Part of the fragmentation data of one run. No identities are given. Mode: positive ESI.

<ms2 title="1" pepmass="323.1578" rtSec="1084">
<peak_mz>55.0561 81.0682 83.0480 181.1359 207.0865 208.0849 209.0593 227.0760 277.1443 277.1977</peak_mz>
<ab>257 156 158 233 332 416 1000 348 288 288</ab>
</ms2>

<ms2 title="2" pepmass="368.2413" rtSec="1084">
<peak_mz>136.0751 138.0529 181.0666 188.1127 206.1182 218.1235 326.1731 327.1411 332.2212 350.2246</peak_mz>
<ab>109 138 126 129 151 242 127 170 1000 527</ab>
</ms2>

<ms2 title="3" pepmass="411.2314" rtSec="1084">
<peak_mz>70.0635 103.0549 120.0846 217.1224 217.1399 224.1686 225.1655 245.1133 393.2469 411.2346</peak_mz>
<ab>102 134 278 244 130 99 99 104 219 1000</ab>
</ms2>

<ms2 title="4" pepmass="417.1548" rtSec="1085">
<peak_mz>167.0668 181.0533 181.0618 182.1544 191.0786 230.1154 295.0894 373.2364 399.1938 417.1564</peak_mz>
<ab>1000 347 173 232 238 196 222 249 344 351</ab>
</ms2>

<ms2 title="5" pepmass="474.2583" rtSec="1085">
<peak_mz>120.0789 212.1342 218.1141 229.1490 246.1158 263.1308 264.0886 270.0840 359.1840 368.1214</peak_mz>
<ab>358 95 450 363 1000 106 106 143 206 167</ab>
</ms2>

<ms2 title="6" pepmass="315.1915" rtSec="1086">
<peak_mz>69.0686 72.0825 86.0971 88.0424 119.0878 123.0708 130.0825 132.1045 156.0985 225.1616</peak_mz>
<ab>118 226 1000 133 116 118 162 612 666 213</ab>
</ms2>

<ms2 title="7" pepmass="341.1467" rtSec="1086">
<peak_mz>91.0516 98.0614 115.0513 152.0620 165.0708 182.0992 202.0763 210.0909 229.0349 249.1513</peak_mz>
<ab>267 198 385 542 1000 565 227 637 423 252</ab>
</ms2>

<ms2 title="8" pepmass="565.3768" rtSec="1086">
<peak_mz>335.3179 345.1283 352.3225 353.3295 371.3342 529.3307 529.3647 547.3595 547.3685 565.3763</peak_mz>
<ab>67 45 68 221 62 56 75 218 133 1000</ab>
</ms2>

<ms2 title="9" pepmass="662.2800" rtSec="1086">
<peak_mz>167.0701 191.0788 209.0795 263.0859 385.1156 387.1444 417.1492 417.1690 644.2607 662.2843</peak_mz>
<ab>150 370 1000 348 210 246 383 219 499 276</ab>
</ms2>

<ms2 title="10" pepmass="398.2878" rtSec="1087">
<peak_mz>114.0529 168.0986 182.1228 357.1104 380.2389 398.2839</peak_mz>
<ab>85 62 21 241 62 1000</ab>
</ms2>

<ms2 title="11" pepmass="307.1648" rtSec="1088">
<peak_mz>64.9811 65.0448 70.0689 81.0731 84.9580 96.9949 98.0616 105.0704 121.0998 145.0598</peak_mz>
<ab>192 192 497 160 110 234 1000 122 65 72</ab>
</ms2>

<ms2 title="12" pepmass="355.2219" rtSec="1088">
<peak_mz>70.0691 73.0456 86.0976 99.0424 144.1006 152.0549 165.0577 165.0759 267.0012 337.2027</peak_mz>
<ab>231 129 176 95 1000 117 102 81 502 116</ab>
</ms2>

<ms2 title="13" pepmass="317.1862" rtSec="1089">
<peak_mz>86.0948 103.0550 141.0687 143.0796 158.0953 158.1042 159.1162 176.1077 217.1198 317.1854</peak_mz>
<ab>110 120 70 106 242 74 75 939 174 1000</ab>
</ms2>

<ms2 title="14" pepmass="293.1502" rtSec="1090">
<peak_mz>91.0559 107.0428 149.0241 174.0593 174.9846 176.1055 201.0425 230.1193 257.1839 258.1046</peak_mz>
<ab>498 208 196 265 213 560 228 518 451 1000</ab>
</ms2>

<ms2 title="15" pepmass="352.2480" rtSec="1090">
<peak_mz>147.0511 162.0802 204.1402 218.1546 288.2257 306.1271 316.2151 316.2311 334.2354 352.2458</peak_mz>
<ab>79 83 247 96 148 114 282 187 1000 452</ab>
</ms2>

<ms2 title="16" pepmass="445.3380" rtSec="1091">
<peak_mz>73.0480 86.0983 128.1055 218.0955 245.1823 269.1889 297.1820 341.0100 341.0204 399.1761</peak_mz>
<ab>101 855 228 157 1000 544 123 88 262 142</ab>
</ms2>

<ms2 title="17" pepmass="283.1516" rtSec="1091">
<peak_mz>72.9361 82.0671 86.0641 142.1244 207.0407 219.1155 255.2096 283.1474</peak_mz>
<ab>80 226 213 1000 90 93 133 175</ab>
</ms2>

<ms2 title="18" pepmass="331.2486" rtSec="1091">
<peak_mz>98.9854 128.0603 186.0867 241.0581 242.0581 285.0460 285.0909 313.0316 313.0469 315.0473</peak_mz>
<ab>593 216 391 1000 223 483 403 338 338 762</ab>
</ms2>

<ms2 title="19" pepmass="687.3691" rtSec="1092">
<peak_mz>70.0696 167.0747 217.1346 245.1288 342.0168 350.1646 522.2969 554.3348 582.3502 687.3698</peak_mz>
<ab>43 88 401 107 157 637 156 120 82 1000</ab>
</ms2>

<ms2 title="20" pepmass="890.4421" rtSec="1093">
<peak_mz>240.0865 240.1067 263.1363 351.1464 368.1481 368.1688 515.2144 532.1411 628.3091 818.2595</peak_mz>
<ab>53 71 139 86 329 153 918 53 1000 65</ab>
</ms2>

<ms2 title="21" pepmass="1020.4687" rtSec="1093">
<peak_mz>240.0967 258.1071 369.1497 498.1805 617.2650 645.2262 645.2644 758.3314 1012.0457 1020.4576</peak_mz>
<ab>99 132 117 312 98 162 276 1000 58 281</ab>
</ms2>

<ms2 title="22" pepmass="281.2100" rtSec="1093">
<peak_mz>105.0675 121.0634 150.0285 151.0324 153.0583 159.0385 161.0644 189.0529 191.0740 248.9794</peak_mz>
<ab>234 201 336 449 226 317 406 1000 253 649</ab>
</ms2>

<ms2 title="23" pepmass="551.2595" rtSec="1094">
<peak_mz>167.0577 195.0540 212.0818 295.1182 323.1143 323.1761 436.1944 489.2862 503.1386 515.1549</peak_mz>
<ab>295 698 530 470 410 164 1000 202 153 207</ab>
</ms2>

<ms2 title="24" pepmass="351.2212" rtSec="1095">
<peak_mz>69.0719 86.0954 96.0448 148.9844 158.1164 182.1507 232.0686 293.1735 333.2036 351.2184</peak_mz>
<ab>36 72 194 42 65 82 53 59 63 1000</ab>
</ms2>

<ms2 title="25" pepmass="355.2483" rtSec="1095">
<peak_mz>73.0468 109.0650 163.1121 165.0704 178.9608 250.9732 267.0006 301.2012 319.2190 337.2350</peak_mz>
<ab>280 274 223 225 234 762 1000 303 234 241</ab>
</ms2>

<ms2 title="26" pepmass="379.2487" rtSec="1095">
<peak_mz>67.0577 77.0441 81.0725 120.0847 127.0780 198.0918 248.1293 361.1818 361.2019 379.2472</peak_mz>
<ab>44 71 49 89 91 76 128 205 154 1000</ab>
</ms2>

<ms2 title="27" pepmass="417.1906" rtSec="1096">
<peak_mz>167.0736 169.0424 181.0526 191.0576 195.0981 281.0841 335.2233 335.2363 337.2340 353.2324</peak_mz>
<ab>480 121 1000 128 519 156 340 170 341 175</ab>
</ms2>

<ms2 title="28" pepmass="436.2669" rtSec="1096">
<peak_mz>55.0633 78.0378 80.0485 120.0787 124.0377 125.0926 149.0169 186.0911 203.0587</peak_mz>
<ab>152 181 46 169 1000 57 251 210 292</ab>
</ms2>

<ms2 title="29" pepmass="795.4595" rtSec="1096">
<peak_mz>183.1555 254.1535 351.2181 365.2070 393.2344 464.2458 464.2543 551.2823 646.3525 646.4081</peak_mz>
<ab>279 292 344 613 1000 296 444 323 991 350</ab>
</ms2>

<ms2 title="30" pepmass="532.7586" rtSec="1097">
<peak_mz>86.0943 300.1393 367.1553 379.6831 532.7619</peak_mz>
<ab>21 79 87 311 1000</ab>
</ms2>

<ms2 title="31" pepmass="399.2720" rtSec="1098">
<peak_mz>138.0860 187.0795 197.0703 211.0605 371.1970 381.0666</peak_mz>
<ab>752 117 240 124 164 1000</ab>
</ms2>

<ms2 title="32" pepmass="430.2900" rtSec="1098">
<peak_mz>69.0713 86.0957 124.0758 132.0997 158.1157 245.1827 299.2030 384.2040 430.2871</peak_mz>
<ab>52 1000 115 95 688 827 394 162 386</ab>
</ms2>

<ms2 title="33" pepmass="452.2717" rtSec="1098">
<peak_mz>193.0838 205.0868 226.1024 226.1152 293.1764 293.1976 321.1660 338.0975 339.1953 452.2730</peak_mz>
<ab>64 17 178 44 50 50 31 43 335 1000</ab>
</ms2>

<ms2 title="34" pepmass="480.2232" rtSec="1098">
<peak_mz>107.0844 167.0599 195.0559 200.1072 213.1405 224.0796 252.0707 252.0822 277.2168 480.2195</peak_mz>
<ab>104 781 656 190 49 1000 583 160 503 147</ab>
</ms2>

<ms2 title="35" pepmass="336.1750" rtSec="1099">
<peak_mz>183.0630 193.0734 195.0877 195.1069 207.0701 220.0859 220.0963 221.0913 222.0788 318.2049</peak_mz>
<ab>119 1000 287 123 169 174 131 716 350 105</ab>
</ms2>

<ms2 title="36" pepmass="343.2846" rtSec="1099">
<peak_mz>70.0670 86.0979 101.0216 116.0684 143.0890 200.1695 225.1626 253.1116 297.1102 307.0958</peak_mz>
<ab>692 1000 597 751 247 546 233 247 178 362</ab>
</ms2>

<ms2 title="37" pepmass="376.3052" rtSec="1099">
<peak_mz>62.0625 93.0715 146.0721 181.0835 199.0653 219.0850 279.2319 284.1075 322.2832 340.2924</peak_mz>
<ab>160 391 245 273 214 525 254 341 1000 747</ab>
</ms2>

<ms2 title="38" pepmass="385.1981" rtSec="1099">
<peak_mz>135.0792 151.0448 208.0898 222.1214 269.0966 339.1140 339.1361 349.0985 353.0875 385.1929</peak_mz>
<ab>85 89 420 163 119 402 134 204 137 1000</ab>
</ms2>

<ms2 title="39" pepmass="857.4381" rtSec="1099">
<peak_mz>241.0752 263.1395 369.1366 454.2266 482.2201 482.2491 490.2792 595.2670 595.3051 857.4445</peak_mz>
<ab>101 79 1000 207 717 130 96 158 669 330</ab>
</ms2>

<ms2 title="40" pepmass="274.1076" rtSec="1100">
<peak_mz>55.0608 77.0410 126.9437 129.0601 172.0788 173.0498 182.1009 201.0486 210.0889 228.1031</peak_mz>
<ab>120 265 105 158 122 244 125 1000 269 911</ab>
</ms2>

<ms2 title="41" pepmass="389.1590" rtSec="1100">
<peak_mz>140.1421 169.0767 207.0301 266.9962 267.9891 300.1049 343.2000 353.2414 356.0701 372.1007</peak_mz>
<ab>255 237 310 460 809 574 245 249 1000 255</ab>
</ms2>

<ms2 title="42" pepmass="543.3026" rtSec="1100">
<peak_mz>84.0467 120.0817 197.1217 293.1716 353.1830 418.0956 481.3024 525.2149 541.5355</peak_mz>
<ab>42 150 128 234 171 373 1000 104 424</ab>
</ms2>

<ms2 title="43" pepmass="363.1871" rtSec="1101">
<peak_mz>72.0838 95.0403 135.1178 189.1428 363.1821</peak_mz>
<ab>79 90 36 127 1000</ab>
</ms2>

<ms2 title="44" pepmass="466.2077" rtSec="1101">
<peak_mz>71.0487 138.0867 175.0779 191.0701 193.0857 235.0905 235.1089 371.1525 448.1649 466.2069</peak_mz>
<ab>55 229 343 449 271 199 99 1000 412 420</ab>
</ms2>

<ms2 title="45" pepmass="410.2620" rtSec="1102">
<peak_mz>81.0369 138.0933 152.0991 152.1099 251.1764 277.2133 295.2169</peak_mz>
<ab>270 176 741 370 476 1000 258</ab>
</ms2>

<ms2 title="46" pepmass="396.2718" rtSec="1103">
<peak_mz>72.0803 112.0357 152.1109 154.0692 253.1329 396.2663</peak_mz>
<ab>32 118 138 185 118 1000</ab>
</ms2>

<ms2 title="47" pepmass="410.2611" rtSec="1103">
<peak_mz>55.0562 72.0839 149.0207 152.1065 156.0788 180.0519 180.0822 410.2650</peak_mz>
<ab>27 93 179 180 46 98 98 1000</ab>
</ms2>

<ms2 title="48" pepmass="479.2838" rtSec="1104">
<peak_mz>116.0702 137.0415 206.0773 223.1363 251.1295 274.0784 343.1216 461.1393 461.1923 479.2802</peak_mz>
<ab>72 52 32 100 406 148 83 96 144 1000</ab>
</ms2>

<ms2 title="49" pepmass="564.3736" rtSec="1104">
<peak_mz>186.1493 334.2990 334.3235 352.3116 370.3352 388.3282 546.3290 546.3521 546.3721 564.3752</peak_mz>
<ab>40 87 91 167 148 62 58 49 83 1000</ab>
</ms2>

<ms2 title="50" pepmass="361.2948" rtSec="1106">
<peak_mz>95.0843 121.0952 149.0912 151.0769 174.0514 183.0849 183.0964 187.0678 228.0785 315.1460</peak_mz>
<ab>824 465 688 519 557 381 381 578 425 1000</ab>
</ms2>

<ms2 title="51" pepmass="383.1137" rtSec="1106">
<peak_mz>247.0402 277.0936 279.1034 280.0598 322.1171 339.1112 350.0860 351.0840 365.1770 383.1149</peak_mz>
<ab>358 316 317 254 273 420 284 854 436 1000</ab>
</ms2>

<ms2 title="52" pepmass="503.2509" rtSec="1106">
<peak_mz>86.0968 231.1065 335.1851 353.1873 371.2003 371.2297 470.1473 485.2144</peak_mz>
<ab>333 121 292 675 1000 461 173 352</ab>
</ms2>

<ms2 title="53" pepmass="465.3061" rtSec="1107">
<peak_mz>120.0839 220.0847 252.1167 279.2302 297.2440 352.1996 374.1282 419.2852 447.2800 465.3005</peak_mz>
<ab>61 166 89 1000 241 105 162 229 118 241</ab>
</ms2>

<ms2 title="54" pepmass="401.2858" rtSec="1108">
<peak_mz>167.0702 219.0856 231.0722 233.0609 247.0761 293.0787 323.0917 323.1381 356.1176 383.1628</peak_mz>
<ab>1000 780 211 212 305 237 199 299 392 326</ab>
</ms2>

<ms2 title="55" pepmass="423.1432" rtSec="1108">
<peak_mz>163.0739 231.0894 255.0902 309.1669</peak_mz>
<ab>145 346 363 1000</ab>
</ms2>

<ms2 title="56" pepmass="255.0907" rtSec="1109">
<peak_mz>72.9358 111.0808 164.0576 181.0446 181.0574 237.0941</peak_mz>
<ab>127 313 190 600 1000 915</ab>
</ms2>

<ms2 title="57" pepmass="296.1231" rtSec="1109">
<peak_mz>54.9907 135.0143 149.0241 150.0570 181.0478 207.0752 237.0740 255.0928 268.0825 296.1235</peak_mz>
<ab>99 116 163 122 403 144 1000 186 55 115</ab>
</ms2>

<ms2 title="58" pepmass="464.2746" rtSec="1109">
<peak_mz>252.1056 252.1238 305.1887 351.1916</peak_mz>
<ab>127 678 373 1000</ab>
</ms2>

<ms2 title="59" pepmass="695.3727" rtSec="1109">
<peak_mz>263.1364 326.0913 337.1600 624.3548 677.3306 695.3648</peak_mz>
<ab>579 81 82 446 871 1000</ab>
</ms2>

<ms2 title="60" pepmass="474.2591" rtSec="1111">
<peak_mz>70.0681 77.0436 86.0994 166.1275 196.1037 220.0943 249.0740 263.1396 309.1694 456.2459</peak_mz>
<ab>114 87 115 127 104 110 78 1000 174 106</ab>
</ms2>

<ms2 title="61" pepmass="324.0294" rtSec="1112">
<peak_mz>55.9377 149.0271 165.0742 176.9654 192.9946 201.0465 208.9450 235.0710 236.9833 249.9903</peak_mz>
<ab>115 359 141 1000 862 217 157 134 540 139</ab>
</ms2>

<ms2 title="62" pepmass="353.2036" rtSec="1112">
<peak_mz>121.1046 147.0418 160.9865 218.0796 233.1266 253.0577 353.2061</peak_mz>
<ab>17 56 59 46 71 74 1000</ab>
</ms2>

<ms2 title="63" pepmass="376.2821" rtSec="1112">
<peak_mz>62.0584 72.0791 128.0615 146.1162 219.0602 277.2198 322.2406 322.2784 340.2880 358.1562</peak_mz>
<ab>244 184 210 393 183 206 278 1000 457 176</ab>
</ms2>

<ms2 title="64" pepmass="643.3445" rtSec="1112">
<peak_mz>86.0965 181.0532 240.1002 279.0894 291.1683 325.2000 353.1741 417.1591 500.2501 643.3433</peak_mz>
<ab>249 201 693 199 610 161 672 487 1000 832</ab>
</ms2>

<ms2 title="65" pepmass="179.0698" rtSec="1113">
<peak_mz>66.0493 79.0555 91.0561 94.0406 122.0325 136.0257 136.0477 137.0571 164.0466 179.0690</peak_mz>
<ab>125 75 117 229 228 90 242 1000 245 400</ab>
</ms2>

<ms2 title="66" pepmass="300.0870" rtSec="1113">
<peak_mz>107.0620 109.0717 109.0804 115.0565 126.0454 141.0697 164.0779 169.0665 197.0610 254.1163</peak_mz>
<ab>81 136 145 297 78 1000 266 607 498 166</ab>
</ms2>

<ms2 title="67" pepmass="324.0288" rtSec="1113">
<peak_mz>120.9757 149.0252 150.9799 176.9573 176.9654 192.9915 201.0426 208.9543 236.9818 294.9930</peak_mz>
<ab>138 205 155 279 887 990 119 571 1000 144</ab>
</ms2>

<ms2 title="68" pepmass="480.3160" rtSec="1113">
<peak_mz>86.0968 107.0837 155.1044 173.1116 233.1159 234.1502 246.1018 277.2180 287.1483 462.2509</peak_mz>
<ab>248 185 1000 235 204 615 210 817 831 288</ab>
</ms2>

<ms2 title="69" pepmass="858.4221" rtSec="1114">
<peak_mz>86.1007 263.1299 263.1476 265.0676 370.1272 455.2256 483.2027 596.2671 596.2999 822.3240</peak_mz>
<ab>163 358 148 85 213 153 1000 572 652 112</ab>
</ms2>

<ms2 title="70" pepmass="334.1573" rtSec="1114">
<peak_mz>207.0868 219.0874 233.0868 233.1042 234.1105 244.0832 246.0999 247.1146 288.1505 290.1620</peak_mz>
<ab>119 109 141 183 226 144 622 174 1000 204</ab>
</ms2>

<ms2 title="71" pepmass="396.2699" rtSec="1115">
<peak_mz>264.0667 264.1000 289.0483 378.2026 378.2672 396.2699</peak_mz>
<ab>22 11 23 26 39 1000</ab>
</ms2>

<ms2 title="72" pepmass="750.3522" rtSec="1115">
<peak_mz>120.0791 217.1302 245.1335 246.1359 378.1622 379.1661 589.3167 617.3325 732.3132 750.3417</peak_mz>
<ab>97 250 246 373 927 987 245 125 256 1000</ab>
</ms2>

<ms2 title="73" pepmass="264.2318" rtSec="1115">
<peak_mz>67.0592 69.0735 79.0581 84.9575 95.0817 135.1192 191.0019 207.0280 218.1963 264.2341</peak_mz>
<ab>47 41 66 46 48 86 114 95 49 1000</ab>
</ms2>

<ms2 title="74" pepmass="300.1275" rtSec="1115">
<peak_mz>107.0585 115.0580 141.0704 169.0616 186.9203 197.0565 211.1230 236.1010 254.1180 254.1317</peak_mz>
<ab>199 262 1000 398 70 451 149 118 82 327</ab>
</ms2>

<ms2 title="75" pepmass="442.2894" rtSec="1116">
<peak_mz>72.0835 86.0979 170.1203 186.0973 198.1128 218.0775 245.1883 283.1925 378.2232 388.1267</peak_mz>
<ab>633 1000 757 452 933 490 649 558 484 980</ab>
</ms2>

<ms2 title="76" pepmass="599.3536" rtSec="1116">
<peak_mz>70.0679 217.1256 219.1041 262.1575 338.1182 582.3254</peak_mz>
<ab>422 496 83 1000 207 135</ab>
</ms2>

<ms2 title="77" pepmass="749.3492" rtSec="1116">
<peak_mz>70.0668 217.1329 231.1081 245.1284 281.1122 372.1979 378.1602 588.3265 616.3215 749.3591</peak_mz>
<ab>58 244 55 176 116 61 1000 156 131 243</ab>
</ms2>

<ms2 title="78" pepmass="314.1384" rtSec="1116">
<peak_mz>96.0867 98.9800 103.0532 120.0797 166.0828 214.9118 268.1334 281.0497</peak_mz>
<ab>50 51 329 1000 148 56 209 43</ab>
</ms2>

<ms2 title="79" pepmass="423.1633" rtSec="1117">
<peak_mz>107.0485 152.0542 167.0709 168.0703 178.0776 221.0553 255.0982 313.1001 333.1464 395.2083</peak_mz>
<ab>258 246 1000 259 400 297 478 795 364 397</ab>
</ms2>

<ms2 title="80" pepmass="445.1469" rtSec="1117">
<peak_mz>73.0465 147.0571 268.1333 319.0552 341.0138</peak_mz>
<ab>309 657 148 484 1000</ab>
</ms2>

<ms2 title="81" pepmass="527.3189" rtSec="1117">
<peak_mz>243.1011 349.2912 365.2567 369.1876 527.3184</peak_mz>
<ab>36 22 45 22 1000</ab>
</ms2>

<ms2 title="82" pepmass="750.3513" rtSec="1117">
<peak_mz>217.1344 218.1379 245.1283 246.1399 281.1104 378.1627 379.1726 492.2635 617.3046 750.3428</peak_mz>
<ab>349 206 294 131 128 878 1000 123 138 724</ab>
</ms2>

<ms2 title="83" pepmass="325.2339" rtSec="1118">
<peak_mz>77.0399 93.0675 95.0837 107.0830 137.0952 149.0199 165.0878 325.2353</peak_mz>
<ab>72 80 80 21 24 25 159 1000</ab>
</ms2>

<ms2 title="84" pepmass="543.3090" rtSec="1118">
<peak_mz>109.0990 525.2620 543.3068</peak_mz>
<ab>24 208 1000</ab>
</ms2>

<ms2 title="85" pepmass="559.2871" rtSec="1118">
<peak_mz>120.0783 217.1313 240.1014 281.1172 296.1078 357.1767 500.2306 513.1470 541.2877 559.2856</peak_mz>
<ab>438 713 1000 406 416 457 541 548 563 381</ab>
</ms2>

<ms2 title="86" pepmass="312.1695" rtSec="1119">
<peak_mz>128.0664 129.0723 143.0738 144.0773 156.0798 165.0424 167.0780 168.0733 178.9061 183.0659</peak_mz>
<ab>209 332 258 351 691 1000 239 439 165 167</ab>
</ms2>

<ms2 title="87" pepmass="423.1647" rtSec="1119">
<peak_mz>167.0648 167.0749 192.0966 193.0847 242.1163 295.0995 342.1290 388.1893 405.1627 423.1708</peak_mz>
<ab>296 333 238 159 178 196 212 225 575 1000</ab>
</ms2>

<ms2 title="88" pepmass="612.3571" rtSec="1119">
<peak_mz>155.1063 222.0907 229.0690 267.0013 268.0034 287.1556 355.0621 356.0853 357.0669 402.9825</peak_mz>
<ab>319 356 568 641 419 432 707 387 1000 377</ab>
</ms2>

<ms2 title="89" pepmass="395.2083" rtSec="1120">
<peak_mz>67.0578 109.1042 135.1138 155.1045 165.1305 189.0595 238.1026 395.2064</peak_mz>
<ab>208 133 295 316 326 262 783 1000</ab>
</ms2>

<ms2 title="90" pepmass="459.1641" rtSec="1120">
<peak_mz>167.0705 181.0424 195.0664 217.0840 279.1060 307.0991 339.1416 399.1371 413.2109 459.1608</peak_mz>
<ab>1000 418 283 387 299 272 220 406 801 230</ab>
</ms2>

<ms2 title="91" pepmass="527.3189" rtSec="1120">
<peak_mz>287.0496 315.0571 319.2621 319.2785 331.0752 347.2726 349.2701 365.2623 435.2102</peak_mz>
<ab>101 633 319 212 649 443 1000 227 496</ab>
</ms2>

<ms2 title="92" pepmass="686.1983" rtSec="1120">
<peak_mz>147.0641 221.0954 223.0660 343.0121 355.0716 431.0839 686.1989</peak_mz>
<ab>43 212 107 264 504 1000 841</ab>
</ms2>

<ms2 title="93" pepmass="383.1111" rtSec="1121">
<peak_mz>177.0705 219.0775 247.0751 248.0683 261.0800 278.0835 279.0978 308.0716 351.0771 351.0981</peak_mz>
<ab>285 458 430 375 308 278 656 414 1000 468</ab>
</ms2>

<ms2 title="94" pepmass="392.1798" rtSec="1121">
<peak_mz>120.0868 134.1011 149.0228 150.0251 209.0335 237.0822 313.0950 321.2533 369.1522 369.6553</peak_mz>
<ab>169 60 1000 599 74 79 122 62 363 66</ab>
</ms2>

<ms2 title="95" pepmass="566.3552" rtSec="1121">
<peak_mz>70.0669 86.0969 183.1479 197.1199 229.1517 342.2294 548.3382 548.3811</peak_mz>
<ab>118 52 210 79 1000 130 132 66</ab>
</ms2>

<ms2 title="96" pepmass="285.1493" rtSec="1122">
<peak_mz>111.9839 121.0269 128.0592 153.9948 171.0234 182.0410 183.0209 239.0847</peak_mz>
<ab>122 66 57 1000 65 41 203 70</ab>
</ms2>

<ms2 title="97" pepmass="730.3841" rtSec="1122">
<peak_mz>70.0671 86.0967 263.1383 264.1432 354.1596 355.1618 467.2523 468.2603 730.3790</peak_mz>
<ab>108 69 1000 768 96 113 71 71 445</ab>
</ms2>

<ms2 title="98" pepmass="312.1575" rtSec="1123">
<peak_mz>77.0449 109.0525 150.0578 154.0621 165.0446 168.0819 196.0710 197.0782 198.0928 312.1616</peak_mz>
<ab>132 197 231 94 558 220 106 106 451 1000</ab>
</ms2>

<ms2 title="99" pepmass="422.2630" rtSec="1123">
<peak_mz>137.0594 177.0920 178.9987 194.1058 196.1019 221.1175 221.1245 263.1770 309.1794 422.2580</peak_mz>
<ab>61 595 87 72 73 271 97 169 569 1000</ab>
</ms2>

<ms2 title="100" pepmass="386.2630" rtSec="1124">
<peak_mz>55.0573 72.0827 86.0960 128.1040 151.0373 156.1000</peak_mz>
<ab>53 488 1000 163 530 269</ab>
</ms2>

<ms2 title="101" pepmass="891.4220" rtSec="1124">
<peak_mz>352.1046 369.1357 369.1570 488.2278 516.1893 516.2114 629.2848 629.3174 666.2456 891.4278</peak_mz>
<ab>188 134 384 132 294 341 1000 150 309 388</ab>
</ms2>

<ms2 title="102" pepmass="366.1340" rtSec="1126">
<peak_mz>67.0601 89.0438 117.0396 145.0254 149.0552 177.0452 177.0607 207.1149 216.0638 338.1066</peak_mz>
<ab>280 258 370 987 334 455 1000 590 603 377</ab>
</ms2>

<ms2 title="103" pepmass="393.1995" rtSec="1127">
<peak_mz>81.0669 91.0580 120.0779 128.1112 149.0160 150.0251</peak_mz>
<ab>57 120 516 213 958 1000</ab>
</ms2>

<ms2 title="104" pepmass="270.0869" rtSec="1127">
<peak_mz>77.0383 77.0426 103.0565 105.0335 140.0517 167.0573 168.0795 213.0601 224.0803 224.1014</peak_mz>
<ab>68 95 63 306 300 1000 180 68 288 115</ab>
</ms2>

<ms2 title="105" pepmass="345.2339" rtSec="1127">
<peak_mz>69.0740 72.0868 86.0979 157.0721 173.0224 198.0939 200.1650 216.0253 291.1931</peak_mz>
<ab>64 44 896 130 136 146 1000 190 66</ab>
</ms2>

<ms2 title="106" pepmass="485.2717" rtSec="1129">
<peak_mz>121.0983 237.0680 335.2205 365.1070 439.1809 485.2755</peak_mz>
<ab>10 54 32 50 36 1000</ab>
</ms2>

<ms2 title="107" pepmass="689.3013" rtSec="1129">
<peak_mz>181.0502 182.0543 191.0759 192.0731 193.0807 414.1673 644.2191 689.2933</peak_mz>
<ab>27 81 111 28 111 41 509 1000</ab>
</ms2>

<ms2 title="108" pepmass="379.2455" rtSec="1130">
<peak_mz>135.0816 248.9381 379.2488</peak_mz>
<ab>51 46 1000</ab>
</ms2>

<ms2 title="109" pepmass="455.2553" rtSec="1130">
<peak_mz>86.1007 87.0606 116.0734 177.1642 185.0866 196.0598 198.1474 217.0636 226.1431 438.2304</peak_mz>
<ab>88 267 975 253 518 1000 268 701 573 598</ab>
</ms2>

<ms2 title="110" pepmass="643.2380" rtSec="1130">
<peak_mz>167.0684 181.0480 191.0707 225.0766 235.1016 263.0905 385.1319 417.1437 417.1614 643.2460</peak_mz>
<ab>324 1000 878 378 256 394 215 241 364 577</ab>
</ms2>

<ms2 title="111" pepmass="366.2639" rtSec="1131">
<peak_mz>91.0549 122.0668 139.0516 177.0580 192.1367 207.1138 262.2163 279.0976 290.2115 290.2187</peak_mz>
<ab>505 731 416 763 611 762 1000 442 977 301</ab>
</ms2>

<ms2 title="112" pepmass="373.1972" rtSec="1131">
<peak_mz>73.0481 146.1173 148.0580 200.1258 250.9792 252.9682 266.9962 269.0007 283.0524 357.0700</peak_mz>
<ab>410 281 241 268 396 604 266 1000 290 472</ab>
</ms2>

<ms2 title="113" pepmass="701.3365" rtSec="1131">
<peak_mz>70.0711 72.0802 199.1032 265.0611 296.1866 324.1973 437.2768 586.2451 701.3420</peak_mz>
<ab>140 47 79 1000 192 302 117 406 962</ab>
</ms2>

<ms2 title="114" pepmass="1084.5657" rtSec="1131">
<peak_mz>353.1831 359.1714 460.2337 488.2342 584.2794 602.2690 619.2927 619.3240 953.4977 1084.5708</peak_mz>
<ab>169 406 181 224 109 166 934 572 244 1000</ab>
</ms2>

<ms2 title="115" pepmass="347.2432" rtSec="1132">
<peak_mz>67.0565 81.0675 107.0836 169.0946 177.1215 183.1155 211.1382 215.1436 265.2118 275.2092</peak_mz>
<ab>403 577 918 512 393 1000 429 434 562 981</ab>
</ms2>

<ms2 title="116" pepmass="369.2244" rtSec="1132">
<peak_mz>169.0744 269.1291 319.0526 336.0699 351.1768 351.2058 369.2249</peak_mz>
<ab>125 203 74 76 206 77 1000</ab>
</ms2>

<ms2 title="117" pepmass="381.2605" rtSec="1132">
<peak_mz>235.0320 381.2565</peak_mz>
<ab>96 1000</ab>
</ms2>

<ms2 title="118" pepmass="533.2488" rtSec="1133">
<peak_mz>72.0820 303.1283 394.1751 413.2196 487.1985</peak_mz>
<ab>128 394 150 230 1000</ab>
</ms2>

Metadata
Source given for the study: vinegar
Acquired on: Agilent 5977B,  TripleTOF5600
Run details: material: commercial vinegar
Dataset: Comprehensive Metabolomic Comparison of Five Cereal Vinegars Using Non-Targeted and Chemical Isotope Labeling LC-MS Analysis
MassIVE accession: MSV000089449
